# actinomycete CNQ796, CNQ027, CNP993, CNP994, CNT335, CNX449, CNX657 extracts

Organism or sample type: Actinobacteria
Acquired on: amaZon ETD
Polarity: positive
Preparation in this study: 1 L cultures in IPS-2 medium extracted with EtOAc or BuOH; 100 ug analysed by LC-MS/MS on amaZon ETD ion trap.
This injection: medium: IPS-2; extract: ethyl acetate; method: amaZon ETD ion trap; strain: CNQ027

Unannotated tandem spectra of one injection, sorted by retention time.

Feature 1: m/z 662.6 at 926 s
≤ 5 %: [443.3 645.6]
5–30 %: [627.4 645.3 314.2 461.2 643.4 501.3 625.4 583.3 646.4 628.3 318.2 519.3 644.7 296.2 462.3]
> 30 %: [644.4 626.4]

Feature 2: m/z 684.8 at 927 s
≤ 5 %: [611.3 642.5]
5–30 %: [641.7 485.3 643.3]
> 30 %: [641.4 642.3]

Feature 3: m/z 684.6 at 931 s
≤ 5 %: [642.6]
5–30 %: [641.7 485.3 643.3]
> 30 %: [641.4 642.3]

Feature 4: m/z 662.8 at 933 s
≤ 5 %: [443.2 318.1]
5–30 %: [627.4 314.2 643.4 461.3 296.2 501.3 519.3 583.3 644.7 646.4 628.3 625.4]
> 30 %: [644.4 626.4 645.4]

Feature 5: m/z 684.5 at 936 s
≤ 5 %: [611.3]
5–30 %: [641.7 485.2 643.3]
> 30 %: [641.4 642.3]

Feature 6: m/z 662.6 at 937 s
≤ 5 %: [583.4]
5–30 %: [645.3 627.3 314.2 501.3 461.3 643.4 628.4 443.2 296.2 625.4 646.4 462.3]
> 30 %: [644.4 626.4]

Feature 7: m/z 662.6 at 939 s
≤ 5 %: [462.2 519.3 644.7]
5–30 %: [314.2 627.4 643.4 461.3 625.4 296.2 628.4 443.3 501.3 646.3]
> 30 %: [644.4 626.4 645.4]

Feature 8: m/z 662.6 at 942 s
≤ 5 %: [584.3 318.2 443.3 349.2 646.3]
5–30 %: [645.4 627.3 314.2 501.3 461.3 643.4 296.2 519.3 625.4 628.3 601.4]
> 30 %: [644.4 626.4]

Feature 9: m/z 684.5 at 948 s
5–30 %: [641.7 643.4 485.3 611.3]
> 30 %: [641.4 642.3]

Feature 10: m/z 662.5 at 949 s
≤ 5 %: [583.3 318.2]
5–30 %: [627.3 314.2 643.4 461.3 628.3 501.3 646.3 644.6 625.4 519.3 443.3 296.2]
> 30 %: [644.4 626.4 645.3]

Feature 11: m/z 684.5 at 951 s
5–30 %: [485.3 643.3 641.7]
> 30 %: [641.4 642.3]

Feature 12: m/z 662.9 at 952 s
≤ 5 %: [462.2 296.2 644.7 318.2 628.4 583.3]
5–30 %: [627.3 314.2 461.3 643.4 501.3 625.4 519.3 646.4]
> 30 %: [644.4 626.3 645.4]
